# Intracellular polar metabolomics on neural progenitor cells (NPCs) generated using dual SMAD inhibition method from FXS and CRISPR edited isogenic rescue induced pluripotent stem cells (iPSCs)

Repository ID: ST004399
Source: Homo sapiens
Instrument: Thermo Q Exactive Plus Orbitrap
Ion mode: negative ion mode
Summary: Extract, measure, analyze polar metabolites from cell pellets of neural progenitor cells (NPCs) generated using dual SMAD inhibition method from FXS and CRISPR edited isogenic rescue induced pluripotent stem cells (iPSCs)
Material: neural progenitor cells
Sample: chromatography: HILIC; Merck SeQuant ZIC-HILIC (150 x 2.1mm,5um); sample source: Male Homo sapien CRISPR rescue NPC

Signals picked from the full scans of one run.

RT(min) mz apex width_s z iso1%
4.21 307.974 7.8e4 10 - -
4.21 220.101 1.0e5 14 - -
4.23 305.978 7.9e5 10 - -
4.23 201.088 2.4e5 22 - -
4.25 131.035 8.6e5 7 - -
4.25 383.955 1.3e5 9 1 14
4.25 197.083 1.0e5 16 - -
4.25 217.073 9.2e4 17 - -
4.25 306.977 8.0e4 10 - -
4.26 287.014 1.6e5 9 1 7
4.28 94.971 6.1e5 14 - -
4.28 189.033 1.6e5 14 - -
4.28 134.007 1.6e5 13 - -
4.28 157.086 9.1e4 9 - -
4.28 88.011 7.8e4 13 - -
4.30 112.970 1.4e5 11 - -
4.30 137.023 1.1e5 67 - -
4.30 126.027 8.1e4 43 - -
4.32 218.114 2.4e5 6 - -
4.32 373.105 1.2e5 11 1 16
4.32 155.001 9.4e4 10 - -
4.32 207.088 8.2e4 26 - -
4.32 219.044 8.0e4 11 - -
4.32 178.073 7.6e4 14 - -
4.35 160.007 1.4e5 14 - -
4.35 182.046 1.3e5 24 - -
4.35 172.070 1.2e5 66 - -
4.35 172.051 1.0e5 36 - -
4.35 95.060 8.3e4 21 - -
4.35 154.086 7.9e4 98 - -
4.37 249.055 5.5e5 21 - -
4.37 109.003 5.1e5 127 - -
4.37 219.100 2.6e5 9 - -
4.37 189.003 1.2e5 16 - -
4.37 217.084 8.3e4 10 - -
4.37 187.098 7.9e4 30 - -
4.40 218.068 1.5e5 20 - -
4.40 218.001 1.4e5 11 - -
4.40 236.093 9.6e4 21 - -
4.40 149.054 8.5e4 7 - -
4.42 240.085 4.1e5 23 1 11
4.42 318.029 2.4e5 20 1 12
4.42 460.200 1.4e5 16 1 24
4.42 321.081 1.2e5 21 - -
4.42 429.192 8.1e4 23 - -
4.44 322.077 4.1e5 23 1 9
4.44 219.100 3.4e5 19 - -
4.44 400.055 2.0e5 21 1 19
4.44 445.200 1.8e5 11 1 23
4.44 180.041 1.4e5 27 - -
4.44 278.070 9.6e4 23 - -
4.47 73.028 6.7e5 11 - -
4.47 459.197 6.1e5 17 - -
4.47 120.065 3.6e5 7 - -
4.47 262.067 7.8e4 29 - -
4.47 439.220 2.4e5 16 - -
4.49 93.033 6.6e5 83 - -
4.49 155.035 2.0e5 34 - -
4.49 104.024 1.5e5 17 - -
4.49 203.057 1.4e5 39 - -
4.49 309.113 1.3e5 27 1 29
4.49 126.030 9.4e4 11 - -
4.49 456.236 8.6e4 25 - -
4.49 147.085 7.9e4 10 - -
4.49 530.280 7.8e4 28 - -
4.49 121.003 7.7e4 6 - -
4.49 117.055 7.6e4 21 - -
4.51 218.089 2.3e5 20 - -
4.51 254.080 1.3e5 27 - -
4.51 84.027 1.0e5 10 - -
4.54 218.081 1.3e5 10 - -
4.54 217.998 1.3e5 10 - -
4.54 218.121 1.1e5 11 - -
4.56 113.023 6.5e5 49 - -
4.56 243.081 2.7e5 20 - -
4.56 146.024 1.0e5 59 - -
4.59 73.028 6.2e5 23 - -
4.59 84.950 4.8e5 13 - -
4.59 108.032 1.6e5 10 - -
4.59 123.030 1.4e5 7 - -
4.59 218.136 1.4e5 10 - -
4.59 178.073 1.3e5 11 - -
4.59 158.054 1.2e5 7 - -
4.59 172.070 1.1e5 11 - -
4.59 94.040 1.0e5 7 - -
4.59 147.055 9.0e4 10 - -
4.59 160.070 8.8e4 10 - -
4.59 93.045 8.5e4 13 - -
4.59 180.077 8.5e4 9 - -
4.59 168.049 8.0e4 34 - -
4.59 119.043 7.8e4 14 - -
4.59 302.066 7.8e4 7 - -
4.59 251.079 5.0e5 17 - -
4.61 103.002 8.6e4 7 - -
4.61 190.062 8.2e4 13 - -
4.61 95.060 7.8e4 9 - -
4.63 281.099 5.1e5 3 - -
4.63 123.901 1.6e5 34 - -
4.63 100.984 1.3e5 44 - -
4.63 190.017 1.0e5 19 - -
4.63 157.086 9.9e4 39 - -
4.66 126.027 8.5e4 33 - -
4.71 470.046 3.6e5 36 1 22
4.71 166.017 1.5e5 59 - -
4.71 97.003 8.9e4 6 - -
4.71 215.093 8.8e4 20 - -
4.73 181.050 8.8e5 19 1 10
4.73 393.070 1.8e5 33 - -
4.73 148.006 1.6e5 21 - -
4.73 202.108 1.4e5 37 - -
4.73 140.071 1.0e5 70 - -
4.75 144.029 2.4e5 23 - -
4.75 96.984 1.4e5 84 - -
4.75 452.036 9.7e4 37 - -
4.75 191.075 8.4e4 16 - -
4.75 130.929 7.5e4 23 - -
4.76 462.174 1.9e5 11 1 23
4.76 405.165 8.5e4 10 1 16
4.78 178.017 1.3e5 19 - -
4.78 212.057 8.9e4 34 - -
4.80 216.088 7.0e5 27 - -
4.80 89.013 2.7e5 34 - -
4.80 182.046 1.5e5 39 - -
4.80 144.066 1.2e5 31 - -
4.80 201.089 1.2e5 20 - -
4.80 172.070 1.2e5 20 - -
4.80 178.073 1.2e5 19 - -
4.80 217.073 1.1e5 11 - -
4.80 180.066 1.1e5 17 - -
4.80 215.057 1.0e5 13 - -
4.80 197.083 1.0e5 20 - -
4.80 115.029 9.9e4 14 - -
4.80 121.059 9.5e4 11 - -
4.80 154.086 7.9e4 26 - -
4.80 119.043 7.8e4 7 - -
4.80 84.027 7.5e4 11 - -
4.82 147.044 4.4e5 16 - -
4.82 279.039 1.4e5 14 - -
4.85 338.037 8.6e5 14 1 14
4.85 94.989 4.8e5 17 - -
4.85 243.062 3.4e5 16 1 7
4.85 351.133 2.2e5 13 1 25
4.85 408.142 1.3e5 10 1 22
4.87 140.071 1.1e5 19 - -
4.87 162.041 1.1e5 30 - -
4.87 192.066 1.0e5 17 - -
4.87 204.064 7.8e4 11 - -
4.92 401.205 1.3e5 23 - -
4.92 292.141 9.3e4 19 - -
4.92 116.906 8.5e4 21 - -
4.92 267.066 1.5e5 26 - -
4.94 145.991 2.2e5 14 - -
4.94 100.003 1.4e5 83 - -
4.94 126.030 8.5e4 11 - -
4.94 168.041 7.9e4 10 - -
4.94 181.072 7.5e4 9 - -
4.97 150.022 1.7e5 19 - -
4.97 210.931 1.4e5 19 - -
4.97 286.912 1.4e5 23 - -
4.97 195.905 1.1e5 36 - -
4.97 96.044 8.6e4 11 - -
4.97 94.977 8.2e4 13 - -
4.99 76.003 3.6e5 13 - -
4.99 155.946 2.4e5 30 - -
4.99 146.054 2.3e5 14 - -
4.99 115.014 1.9e5 13 - -
4.99 97.003 1.8e5 13 - -
4.99 151.062 1.5e5 13 - -
4.99 79.029 1.5e5 9 - -
4.99 84.019 1.3e5 7 - -
4.99 123.030 1.2e5 7 - -
4.99 100.998 1.1e5 9 - -
4.99 126.055 1.0e5 33 - -
4.99 150.041 9.7e4 31 - -
4.99 84.027 8.4e4 9 - -
5.02 74.023 6.8e5 9 - -
5.02 174.954 4.4e5 31 - -
5.02 236.056 1.2e5 19 - -
5.02 370.869 9.2e4 25 - -
5.02 78.958 8.9e4 39 - -
5.02 180.077 8.4e4 27 - -
5.04 170.996 5.6e5 155 - -
5.04 156.943 1.7e5 23 - -
5.04 139.039 8.8e4 7 - -
5.04 293.891 8.6e4 24 - -
5.06 95.979 8.5e5 66 - -
5.06 192.087 7.4e5 34 - -
5.06 96.976 6.0e5 117 - -
5.06 310.902 3.4e5 23 - -
5.06 233.924 2.1e5 23 - -
5.06 96.968 1.5e5 63 - -
5.06 175.024 1.1e5 20 - -
5.06 147.055 1.0e5 11 - -
5.06 129.038 8.6e4 7 - -
5.06 269.082 8.3e4 11 - -
5.09 162.022 7.0e5 7 - -
5.09 199.037 5.8e5 17 - -
5.09 142.040 1.6e5 13 - -
5.09 172.051 1.4e5 11 - -
5.09 192.997 1.3e5 13 - -
5.09 117.045 1.1e5 7 - -
5.09 132.039 1.1e5 10 - -
5.09 122.071 1.0e5 47 - -
5.09 137.939 1.0e5 24 - -
5.09 328.046 1.0e5 13 - -
5.09 231.100 9.3e4 4 - -
5.09 174.041 8.8e4 7 - -
5.11 173.957 6.9e5 27 - -
5.11 208.934 2.7e5 24 - -
5.11 412.005 1.9e5 13 - -
5.13 292.892 4.5e5 25 - -
5.13 251.071 3.6e5 13 - -
5.13 129.018 3.5e5 35 - -
5.13 217.035 2.7e5 14 - -
5.13 191.049 2.5e5 16 - -
5.13 335.989 2.1e5 11 - -
5.13 194.939 1.9e5 29 - -
5.13 334.027 1.8e5 14 - -
5.13 287.990 1.5e5 9 - -
5.13 234.921 1.2e5 27 - -
5.13 336.899 9.1e4 31 - -
5.13 413.966 7.7e4 11 - -
5.14 288.986 4.9e5 11 - -
5.16 146.035 9.1e5 6 - -
5.16 177.077 9.1e5 6 - -
5.16 189.077 8.9e5 14 - -
5.16 149.046 8.8e5 6 - -
5.16 160.051 7.5e5 17 - -
5.16 74.023 7.2e5 14 - -
5.16 202.073 7.1e5 17 - -
5.16 213.089 7.0e5 17 - -
5.16 116.024 6.9e5 6 - -
5.16 119.024 6.9e5 6 - -
5.16 214.073 6.0e5 6 - -
5.16 135.030 5.9e5 26 - -
5.16 183.067 5.7e5 6 - -
5.16 161.082 5.6e5 6 - -
5.16 158.046 5.6e5 17 - -
5.16 226.083 5.2e5 14 1 9
5.16 135.055 5.0e5 6 - -
5.16 89.018 5.0e5 19 - -
5.16 225.089 4.9e5 5 1 15
5.16 94.003 4.8e5 14 - -
5.16 89.017 4.8e5 11 - -
5.16 119.060 4.7e5 6 - -
5.16 212.094 4.6e5 6 - -
5.16 228.089 4.6e5 3 - -
5.16 135.067 4.5e5 6 - -
5.16 134.071 4.5e5 6 - -
5.16 188.057 4.3e5 17 - -
5.16 147.030 4.3e5 6 - -
5.16 120.019 4.2e5 6 - -
5.16 196.062 4.2e5 17 - -
5.16 162.078 4.1e5 17 - -
5.16 148.062 3.8e5 4 - -
5.16 203.093 3.6e5 17 - -
5.16 211.073 3.6e5 6 - -
5.16 191.093 3.5e5 17 - -
5.16 155.035 3.3e5 10 - -
5.16 200.057 3.3e5 27 - -
5.16 177.041 3.1e5 4 - -
5.16 239.105 2.9e5 3 - -
5.16 241.084 2.9e5 4 - -
5.16 158.035 2.8e5 10 - -
5.16 226.073 2.7e5 4 - -
5.16 199.073 2.7e5 17 - -
5.16 94.040 2.7e5 4 - -
5.16 217.073 2.6e5 6 - -
5.16 229.084 2.6e5 4 - -
5.16 176.046 2.5e5 7 - -
5.16 162.030 2.5e5 17 - -
5.16 224.094 2.3e5 4 - -
5.16 255.100 2.2e5 4 - -
5.16 232.084 2.2e5 4 - -
5.16 269.979 2.1e5 10 - -
5.16 227.105 2.0e5 4 - -
5.16 266.116 2.0e5 4 - -
5.16 242.105 2.0e5 4 - -
5.16 218.068 2.0e5 11 - -
5.16 149.035 1.9e5 19 - -
5.16 223.073 1.9e5 4 - -
5.16 230.068 1.7e5 5 - -
5.16 137.071 1.6e5 17 - -
5.16 178.072 1.6e5 6 - -
5.16 257.116 1.6e5 4 - -
5.16 93.045 1.6e5 16 - -
5.16 251.106 1.6e5 4 - -
5.16 126.019 1.4e5 31 - -
5.16 155.045 1.4e5 27 - -
5.16 226.109 1.3e5 4 - -
5.16 281.116 1.3e5 4 - -
5.16 227.068 1.3e5 4 - -
5.16 244.084 1.3e5 6 - -
5.16 103.998 1.2e5 7 - -
5.16 264.101 1.2e5 4 - -
5.16 222.078 1.2e5 4 - -
5.16 242.068 1.2e5 4 - -
5.16 235.074 1.2e5 4 - -
5.16 165.066 1.2e5 27 - -
5.16 231.100 1.1e5 4 - -
5.16 113.071 1.1e5 11 - -
5.16 246.100 1.1e5 6 - -
5.16 254.104 1.0e5 4 - -
5.16 296.127 1.0e5 4 - -
5.16 270.111 9.9e4 4 - -
5.16 168.049 9.6e4 17 - -
5.16 234.099 9.1e4 4 - -
5.16 97.181 9.1e4 10 - -
5.16 254.116 9.1e4 4 - -
5.16 231.089 9.0e4 4 - -
5.16 181.071 8.9e4 9 - -
5.16 238.085 8.7e4 4 - -
5.16 298.990 8.4e4 11 - -
5.16 245.079 8.3e4 4 - -
5.16 239.069 8.2e4 6 - -
5.16 276.101 8.1e4 4 - -
5.16 229.072 8.0e4 36 - -
5.16 271.975 7.8e4 11 - -
5.16 260.115 7.6e4 4 - -
5.18 71.012 4.8e5 30 - -
5.18 89.014 2.5e5 11 - -
5.18 84.044 1.0e5 16 - -
5.21 406.903 2.0e5 42 - -
5.21 304.053 1.8e5 9 - -
5.21 95.013 1.1e5 17 - -
5.23 123.901 1.1e5 6 - -
5.23 137.023 1.1e5 11 - -
5.23 130.929 9.0e4 6 - -
5.23 245.039 8.9e4 9 - -
5.25 103.039 6.4e5 20 - -
5.25 94.976 1.1e5 9 - -
5.28 126.019 1.1e5 7 - -
5.28 141.030 9.6e4 6 - -
5.28 165.041 9.3e4 7 - -
5.28 157.086 9.1e4 16 - -
5.28 108.032 8.5e4 10 - -
5.28 164.065 8.0e4 10 - -
5.30 132.019 2.5e5 7 - -
5.30 243.100 2.5e5 4 - -
5.30 169.051 2.2e5 4 - -
5.30 148.062 1.8e5 7 - -
5.30 151.062 1.5e5 7 - -
5.30 212.057 1.5e5 7 - -
5.30 213.078 1.4e5 4 - -
5.30 199.062 1.4e5 9 - -
5.30 218.068 1.4e5 4 - -
5.30 220.084 9.6e4 7 - -
5.30 217.073 9.0e4 7 - -
5.30 174.041 8.9e4 9 - -
5.30 138.055 8.2e4 11 - -
5.30 254.116 8.1e4 4 - -
5.30 278.116 8.1e4 19 - -
5.30 175.024 7.8e4 9 - -
5.33 313.931 6.7e5 11 - -
5.33 235.953 6.6e5 10 - -
5.33 89.032 2.0e5 13 - -
5.33 391.909 1.3e5 7 - -
5.33 185.111 1.1e5 19 - -
5.33 314.931 1.1e5 10 - -
5.33 99.044 9.4e4 11 - -
5.35 89.027 7.2e5 20 - -
5.35 89.021 4.6e5 11 - -
5.35 90.970 1.3e5 70 - -
5.35 100.984 1.1e5 11 - -
5.35 114.935 7.8e4 6 - -
5.35 322.069 3.8e5 9 - -
5.35 567.012 8.0e4 6 - -
5.37 489.035 4.2e5 5 1 22
5.37 209.948 2.5e5 7 - -
5.37 299.066 8.2e4 4 - -
5.40 419.043 7.9e4 6 - -
5.40 338.043 9.9e4 7 - -
5.40 549.014 7.8e4 6 - -
5.42 113.023 7.5e5 43 - -
5.42 196.072 3.1e5 11 - -
5.42 138.019 1.1e5 10 - -
5.42 150.041 9.0e4 7 - -
5.44 189.003 1.1e5 9 - -
5.44 140.034 1.1e5 17 - -
5.44 97.180 8.0e4 9 - -
5.47 237.052 2.1e5 4 - -
5.47 94.992 1.1e5 9 - -
5.49 123.901 1.3e5 13 - -
5.49 140.071 1.1e5 20 - -
5.51 237.055 4.8e5 4 - -
5.51 266.089 4.2e5 15 - -
5.51 79.953 3.0e5 8 - -
5.51 434.172 2.3e5 11 - -
5.51 260.077 1.3e5 7 - -
5.52 456.186 6.2e5 14 - -
5.54 237.050 4.1e5 6 - -
5.54 240.084 1.8e5 16 - -
5.54 456.201 8.7e4 10 - -
5.56 82.040 7.1e5 6 - -
5.56 238.106 2.4e5 4 - -
5.56 299.092 1.6e5 7 - -
5.56 136.005 1.5e5 7 - -
5.56 144.066 1.3e5 16 - -
5.57 275.048 1.8e5 28 - -
5.58 75.007 8.4e5 6 - -
